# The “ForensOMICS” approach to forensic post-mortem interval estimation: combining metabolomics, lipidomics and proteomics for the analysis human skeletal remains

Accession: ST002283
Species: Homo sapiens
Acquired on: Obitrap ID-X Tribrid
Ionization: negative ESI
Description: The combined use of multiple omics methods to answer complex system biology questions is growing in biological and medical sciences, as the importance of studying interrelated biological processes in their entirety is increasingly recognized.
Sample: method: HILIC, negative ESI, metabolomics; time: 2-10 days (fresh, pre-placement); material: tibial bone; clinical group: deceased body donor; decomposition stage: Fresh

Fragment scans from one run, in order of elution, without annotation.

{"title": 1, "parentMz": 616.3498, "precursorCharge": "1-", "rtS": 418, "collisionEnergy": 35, "ms2": [
  {"mz": 199.2188, "rel_int": 6},
  {"mz": 245.7494, "rel_int": 6},
  {"mz": 342.1038, "rel_int": 6},
  {"mz": 375.2377, "rel_int": 13},
  {"mz": 376.2397, "rel_int": 10},
  {"mz": 463.2849, "rel_int": 9},
  {"mz": 480.2955, "rel_int": 23},
  {"mz": 481.2971, "rel_int": 100},
  {"mz": 553.3395, "rel_int": 10},
  {"mz": 571.3474, "rel_int": 80}
]}

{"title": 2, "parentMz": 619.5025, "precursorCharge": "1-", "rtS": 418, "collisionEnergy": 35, "ms2": [
  {"mz": 89.0954, "rel_int": 63},
  {"mz": 103.0450, "rel_int": 71},
  {"mz": 159.1500, "rel_int": 77},
  {"mz": 326.9861, "rel_int": 69},
  {"mz": 427.2247, "rel_int": 71},
  {"mz": 523.9922, "rel_int": 76},
  {"mz": 525.1974, "rel_int": 68},
  {"mz": 551.4120, "rel_int": 67},
  {"mz": 552.9947, "rel_int": 68},
  {"mz": 573.3433, "rel_int": 100}
]}

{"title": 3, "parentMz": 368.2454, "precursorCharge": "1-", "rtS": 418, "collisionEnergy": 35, "ms2": [
  {"mz": 72.0310, "rel_int": 17},
  {"mz": 104.9756, "rel_int": 16},
  {"mz": 120.0608, "rel_int": 16},
  {"mz": 199.0441, "rel_int": 34},
  {"mz": 224.0757, "rel_int": 80},
  {"mz": 264.0346, "rel_int": 18},
  {"mz": 296.0967, "rel_int": 39},
  {"mz": 324.0915, "rel_int": 100}
]}

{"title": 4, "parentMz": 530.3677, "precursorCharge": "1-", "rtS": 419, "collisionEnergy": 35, "ms2": [
  {"mz": 84.0085, "rel_int": 28},
  {"mz": 87.2237, "rel_int": 14},
  {"mz": 126.2151, "rel_int": 12},
  {"mz": 147.2879, "rel_int": 13},
  {"mz": 147.2965, "rel_int": 24},
  {"mz": 147.3058, "rel_int": 45},
  {"mz": 147.3160, "rel_int": 48},
  {"mz": 147.3265, "rel_int": 24},
  {"mz": 147.3334, "rel_int": 14},
  {"mz": 147.3530, "rel_int": 13},
  {"mz": 173.4073, "rel_int": 100},
  {"mz": 195.9639, "rel_int": 13},
  {"mz": 263.2312, "rel_int": 13}
]}

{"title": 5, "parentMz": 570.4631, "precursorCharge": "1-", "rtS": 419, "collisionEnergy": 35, "ms2": [
  {"mz": 171.8281, "rel_int": 17},
  {"mz": 216.0888, "rel_int": 16},
  {"mz": 391.2325, "rel_int": 40},
  {"mz": 392.2344, "rel_int": 100},
  {"mz": 400.0875, "rel_int": 17},
  {"mz": 417.4324, "rel_int": 19},
  {"mz": 471.7131, "rel_int": 20},
  {"mz": 480.2950, "rel_int": 20},
  {"mz": 524.3314, "rel_int": 80}
]}

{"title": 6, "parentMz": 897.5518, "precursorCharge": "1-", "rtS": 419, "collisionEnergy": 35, "ms2": [
  {"mz": 104.9632, "rel_int": 11},
  {"mz": 112.9848, "rel_int": 100},
  {"mz": 139.9599, "rel_int": 13},
  {"mz": 180.9721, "rel_int": 24},
  {"mz": 191.1035, "rel_int": 14},
  {"mz": 285.2531, "rel_int": 16},
  {"mz": 324.0209, "rel_int": 13},
  {"mz": 345.9121, "rel_int": 14},
  {"mz": 365.3460, "rel_int": 16},
  {"mz": 370.3655, "rel_int": 19},
  {"mz": 373.4312, "rel_int": 15},
  {"mz": 590.9844, "rel_int": 15},
  {"mz": 701.5576, "rel_int": 62},
  {"mz": 802.8353, "rel_int": 17}
]}

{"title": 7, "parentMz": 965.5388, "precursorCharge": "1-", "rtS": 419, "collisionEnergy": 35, "ms2": [
  {"mz": 112.9848, "rel_int": 100},
  {"mz": 113.1170, "rel_int": 23},
  {"mz": 127.9773, "rel_int": 30},
  {"mz": 129.0385, "rel_int": 28},
  {"mz": 164.1812, "rel_int": 37},
  {"mz": 167.8271, "rel_int": 32},
  {"mz": 209.8680, "rel_int": 32},
  {"mz": 248.9582, "rel_int": 82},
  {"mz": 272.9000, "rel_int": 37},
  {"mz": 393.2352, "rel_int": 42},
  {"mz": 592.4401, "rel_int": 44},
  {"mz": 638.0583, "rel_int": 45},
  {"mz": 950.3799, "rel_int": 51}
]}

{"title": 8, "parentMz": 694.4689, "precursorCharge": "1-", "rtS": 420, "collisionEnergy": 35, "ms2": [
  {"mz": 82.8800, "rel_int": 11},
  {"mz": 100.9328, "rel_int": 96},
  {"mz": 115.9199, "rel_int": 70},
  {"mz": 158.9743, "rel_int": 100},
  {"mz": 515.7855, "rel_int": 12},
  {"mz": 562.7681, "rel_int": 15},
  {"mz": 630.3210, "rel_int": 14},
  {"mz": 648.5329, "rel_int": 17}
]}

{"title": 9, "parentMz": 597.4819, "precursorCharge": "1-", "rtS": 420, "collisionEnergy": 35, "ms2": [
  {"mz": 193.2179, "rel_int": 58},
  {"mz": 225.9024, "rel_int": 62},
  {"mz": 228.0652, "rel_int": 60},
  {"mz": 324.1213, "rel_int": 59},
  {"mz": 462.7904, "rel_int": 70},
  {"mz": 512.8785, "rel_int": 67},
  {"mz": 552.4966, "rel_int": 100},
  {"mz": 561.9487, "rel_int": 73},
  {"mz": 573.7889, "rel_int": 69}
]}

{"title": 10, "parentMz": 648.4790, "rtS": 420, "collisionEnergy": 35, "ms2": [
  {"mz": 104.9948, "rel_int": 22},
  {"mz": 108.0581, "rel_int": 18},
  {"mz": 112.9849, "rel_int": 100},
  {"mz": 155.0100, "rel_int": 20},
  {"mz": 279.6986, "rel_int": 20},
  {"mz": 330.8324, "rel_int": 21},
  {"mz": 367.1624, "rel_int": 21},
  {"mz": 459.0809, "rel_int": 20},
  {"mz": 474.0152, "rel_int": 23},
  {"mz": 480.2960, "rel_int": 69},
  {"mz": 519.9778, "rel_int": 22},
  {"mz": 542.1127, "rel_int": 20},
  {"mz": 608.2843, "rel_int": 26},
  {"mz": 612.3907, "rel_int": 48}
]}

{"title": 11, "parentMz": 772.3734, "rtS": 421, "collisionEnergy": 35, "ms2": [
  {"mz": 88.9400, "rel_int": 3},
  {"mz": 99.9705, "rel_int": 4},
  {"mz": 100.9329, "rel_int": 16},
  {"mz": 102.0330, "rel_int": 3},
  {"mz": 115.9200, "rel_int": 8},
  {"mz": 147.1597, "rel_int": 5},
  {"mz": 150.1387, "rel_int": 6},
  {"mz": 158.9744, "rel_int": 17},
  {"mz": 315.9193, "rel_int": 7},
  {"mz": 462.2834, "rel_int": 55},
  {"mz": 477.9145, "rel_int": 6},
  {"mz": 594.3806, "rel_int": 100},
  {"mz": 645.2153, "rel_int": 7},
  {"mz": 726.4783, "rel_int": 55}
]}

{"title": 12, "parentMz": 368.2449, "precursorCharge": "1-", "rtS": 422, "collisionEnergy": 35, "ms2": [
  {"mz": 76.0424, "rel_int": 18},
  {"mz": 199.0448, "rel_int": 28},
  {"mz": 224.0756, "rel_int": 50},
  {"mz": 268.0654, "rel_int": 26},
  {"mz": 296.0968, "rel_int": 63},
  {"mz": 324.0918, "rel_int": 100}
]}

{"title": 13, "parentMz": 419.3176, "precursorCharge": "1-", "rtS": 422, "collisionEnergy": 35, "ms2": [
  {"mz": 89.0237, "rel_int": 100},
  {"mz": 114.0722, "rel_int": 24},
  {"mz": 129.0806, "rel_int": 23},
  {"mz": 148.9559, "rel_int": 36},
  {"mz": 226.0350, "rel_int": 24},
  {"mz": 230.9449, "rel_int": 21},
  {"mz": 241.9539, "rel_int": 23},
  {"mz": 284.9293, "rel_int": 26},
  {"mz": 357.2809, "rel_int": 73},
  {"mz": 375.2727, "rel_int": 35}
]}

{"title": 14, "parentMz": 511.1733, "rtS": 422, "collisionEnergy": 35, "ms2": [
  {"mz": 102.9561, "rel_int": 69},
  {"mz": 112.9848, "rel_int": 28},
  {"mz": 143.9809, "rel_int": 17},
  {"mz": 170.9431, "rel_int": 15},
  {"mz": 184.0423, "rel_int": 16},
  {"mz": 231.9219, "rel_int": 13},
  {"mz": 238.9300, "rel_int": 36},
  {"mz": 306.9181, "rel_int": 20},
  {"mz": 315.0608, "rel_int": 18},
  {"mz": 333.0714, "rel_int": 100},
  {"mz": 465.1681, "rel_int": 70},
  {"mz": 493.8473, "rel_int": 13}
]}

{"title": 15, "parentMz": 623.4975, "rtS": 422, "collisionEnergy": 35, "ms2": [
  {"mz": 138.1668, "rel_int": 80},
  {"mz": 369.1552, "rel_int": 100},
  {"mz": 404.0445, "rel_int": 87},
  {"mz": 559.2735, "rel_int": 94}
]}

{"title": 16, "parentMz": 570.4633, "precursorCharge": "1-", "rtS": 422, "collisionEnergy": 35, "ms2": [
  {"mz": 74.8847, "rel_int": 13},
  {"mz": 78.0154, "rel_int": 13},
  {"mz": 81.8991, "rel_int": 14},
  {"mz": 180.1198, "rel_int": 14},
  {"mz": 188.1699, "rel_int": 12},
  {"mz": 214.2600, "rel_int": 14},
  {"mz": 317.7686, "rel_int": 13},
  {"mz": 370.0724, "rel_int": 12},
  {"mz": 391.2327, "rel_int": 37},
  {"mz": 392.2342, "rel_int": 100},
  {"mz": 457.9282, "rel_int": 15},
  {"mz": 477.2075, "rel_int": 16},
  {"mz": 480.2940, "rel_int": 25},
  {"mz": 524.3308, "rel_int": 56}
]}

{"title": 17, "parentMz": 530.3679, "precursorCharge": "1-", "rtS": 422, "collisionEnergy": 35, "ms2": [
  {"mz": 84.0086, "rel_int": 100},
  {"mz": 101.8635, "rel_int": 59},
  {"mz": 106.9075, "rel_int": 55},
  {"mz": 128.0749, "rel_int": 60},
  {"mz": 197.8689, "rel_int": 58},
  {"mz": 203.2126, "rel_int": 55},
  {"mz": 427.7756, "rel_int": 64},
  {"mz": 463.9096, "rel_int": 64}
]}

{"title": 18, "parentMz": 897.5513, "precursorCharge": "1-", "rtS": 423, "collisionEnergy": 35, "ms2": [
  {"mz": 100.9688, "rel_int": 30},
  {"mz": 104.9201, "rel_int": 45},
  {"mz": 112.0081, "rel_int": 33},
  {"mz": 112.9849, "rel_int": 100},
  {"mz": 114.1207, "rel_int": 32},
  {"mz": 123.1129, "rel_int": 37},
  {"mz": 144.9325, "rel_int": 43},
  {"mz": 155.8431, "rel_int": 48},
  {"mz": 167.9090, "rel_int": 44},
  {"mz": 279.8643, "rel_int": 55},
  {"mz": 396.6842, "rel_int": 57},
  {"mz": 738.7001, "rel_int": 55},
  {"mz": 761.4255, "rel_int": 57},
  {"mz": 778.1462, "rel_int": 60}
]}

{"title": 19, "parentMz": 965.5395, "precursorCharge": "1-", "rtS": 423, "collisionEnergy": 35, "ms2": [
  {"mz": 104.8619, "rel_int": 46},
  {"mz": 106.0982, "rel_int": 45},
  {"mz": 112.9849, "rel_int": 100},
  {"mz": 113.0297, "rel_int": 45},
  {"mz": 146.0035, "rel_int": 57},
  {"mz": 158.1058, "rel_int": 60},
  {"mz": 165.8842, "rel_int": 58},
  {"mz": 169.1871, "rel_int": 54},
  {"mz": 503.1903, "rel_int": 82},
  {"mz": 616.7385, "rel_int": 84},
  {"mz": 618.7877, "rel_int": 67},
  {"mz": 691.8740, "rel_int": 66},
  {"mz": 947.0837, "rel_int": 86}
]}

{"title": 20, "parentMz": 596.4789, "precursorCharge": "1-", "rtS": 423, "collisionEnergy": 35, "ms2": [
  {"mz": 86.1047, "rel_int": 76},
  {"mz": 316.2857, "rel_int": 100},
  {"mz": 324.2859, "rel_int": 83},
  {"mz": 335.6561, "rel_int": 92},
  {"mz": 353.7746, "rel_int": 90},
  {"mz": 369.3178, "rel_int": 89},
  {"mz": 447.0044, "rel_int": 86}
]}

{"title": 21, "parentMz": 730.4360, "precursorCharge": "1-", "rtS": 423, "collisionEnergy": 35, "ms2": [
  {"mz": 100.9332, "rel_int": 7},
  {"mz": 135.0933, "rel_int": 7},
  {"mz": 190.1796, "rel_int": 7},
  {"mz": 202.0411, "rel_int": 8},
  {"mz": 218.9075, "rel_int": 8},
  {"mz": 280.0096, "rel_int": 8},
  {"mz": 343.3672, "rel_int": 9},
  {"mz": 462.2847, "rel_int": 25},
  {"mz": 463.2866, "rel_int": 23},
  {"mz": 464.2837, "rel_int": 24},
  {"mz": 553.3393, "rel_int": 15},
  {"mz": 554.3340, "rel_int": 48},
  {"mz": 596.3829, "rel_int": 38},
  {"mz": 686.4305, "rel_int": 100}
]}

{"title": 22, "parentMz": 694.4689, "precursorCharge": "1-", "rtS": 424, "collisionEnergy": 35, "ms2": [
  {"mz": 80.0493, "rel_int": 36},
  {"mz": 100.9329, "rel_int": 100},
  {"mz": 115.9199, "rel_int": 95},
  {"mz": 115.9244, "rel_int": 34},
  {"mz": 144.8107, "rel_int": 35},
  {"mz": 158.9744, "rel_int": 98},
  {"mz": 347.8267, "rel_int": 35},
  {"mz": 471.4184, "rel_int": 36},
  {"mz": 546.2421, "rel_int": 36},
  {"mz": 555.4485, "rel_int": 43},
  {"mz": 572.4203, "rel_int": 32},
  {"mz": 599.5048, "rel_int": 38},
  {"mz": 630.9736, "rel_int": 35},
  {"mz": 677.5730, "rel_int": 38}
]}

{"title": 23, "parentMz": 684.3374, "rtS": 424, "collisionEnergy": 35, "ms2": [
  {"mz": 87.0834, "rel_int": 10},
  {"mz": 112.9847, "rel_int": 36},
  {"mz": 116.9202, "rel_int": 9},
  {"mz": 223.7576, "rel_int": 10},
  {"mz": 233.0025, "rel_int": 8},
  {"mz": 403.1859, "rel_int": 9},
  {"mz": 486.1235, "rel_int": 9},
  {"mz": 505.3184, "rel_int": 22},
  {"mz": 506.3200, "rel_int": 100},
  {"mz": 594.3719, "rel_int": 10},
  {"mz": 638.4161, "rel_int": 64}
]}

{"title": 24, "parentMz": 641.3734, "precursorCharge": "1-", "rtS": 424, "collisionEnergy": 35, "ms2": [
  {"mz": 78.9762, "rel_int": 23},
  {"mz": 83.8711, "rel_int": 24},
  {"mz": 176.9266, "rel_int": 26},
  {"mz": 199.9945, "rel_int": 24},
  {"mz": 445.0615, "rel_int": 26},
  {"mz": 453.4049, "rel_int": 24},
  {"mz": 458.7650, "rel_int": 24},
  {"mz": 463.2710, "rel_int": 27},
  {"mz": 464.2734, "rel_int": 37},
  {"mz": 465.2717, "rel_int": 99},
  {"mz": 507.3182, "rel_int": 78},
  {"mz": 597.3695, "rel_int": 100}
]}

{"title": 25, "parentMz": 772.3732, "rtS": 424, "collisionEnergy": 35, "ms2": [
  {"mz": 100.9328, "rel_int": 17},
  {"mz": 105.0231, "rel_int": 4},
  {"mz": 108.9982, "rel_int": 3},
  {"mz": 115.9198, "rel_int": 14},
  {"mz": 155.1188, "rel_int": 4},
  {"mz": 158.9744, "rel_int": 24},
  {"mz": 204.9445, "rel_int": 4},
  {"mz": 281.7744, "rel_int": 5},
  {"mz": 344.1461, "rel_int": 4},
  {"mz": 375.2383, "rel_int": 13},
  {"mz": 462.2845, "rel_int": 57},
  {"mz": 594.3806, "rel_int": 100},
  {"mz": 621.6063, "rel_int": 5},
  {"mz": 726.4778, "rel_int": 47}
]}

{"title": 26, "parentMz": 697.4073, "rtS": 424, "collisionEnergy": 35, "ms2": [
  {"mz": 100.9328, "rel_int": 49},
  {"mz": 137.0575, "rel_int": 42},
  {"mz": 161.1408, "rel_int": 41},
  {"mz": 255.0085, "rel_int": 50},
  {"mz": 480.2962, "rel_int": 100},
  {"mz": 638.7787, "rel_int": 56}
]}

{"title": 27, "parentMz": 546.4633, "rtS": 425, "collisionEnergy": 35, "ms2": [
  {"mz": 72.0803, "rel_int": 30},
  {"mz": 97.0981, "rel_int": 27},
  {"mz": 103.0163, "rel_int": 22},
  {"mz": 105.1446, "rel_int": 25},
  {"mz": 132.1297, "rel_int": 23},
  {"mz": 482.2966, "rel_int": 45},
  {"mz": 493.4086, "rel_int": 23},
  {"mz": 500.3063, "rel_int": 100}
]}

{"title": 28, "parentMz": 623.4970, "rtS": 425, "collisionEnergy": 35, "ms2": [
  {"mz": 176.8977, "rel_int": 76},
  {"mz": 348.9728, "rel_int": 73},
  {"mz": 357.9495, "rel_int": 81},
  {"mz": 559.2769, "rel_int": 100}
]}

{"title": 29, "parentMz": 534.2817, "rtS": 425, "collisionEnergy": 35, "ms2": [
  {"mz": 141.8900, "rel_int": 33},
  {"mz": 470.2098, "rel_int": 58},
  {"mz": 480.2934, "rel_int": 51},
  {"mz": 498.3044, "rel_int": 100},
  {"mz": 534.2808, "rel_int": 39}
]}

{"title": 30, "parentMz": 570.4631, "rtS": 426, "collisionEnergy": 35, "ms2": [
  {"mz": 80.1076, "rel_int": 5},
  {"mz": 142.9682, "rel_int": 6},
  {"mz": 237.0223, "rel_int": 6},
  {"mz": 256.8730, "rel_int": 6},
  {"mz": 273.2957, "rel_int": 5},
  {"mz": 391.2321, "rel_int": 34},
  {"mz": 392.2343, "rel_int": 100},
  {"mz": 480.2953, "rel_int": 18},
  {"mz": 524.3312, "rel_int": 73}
]}
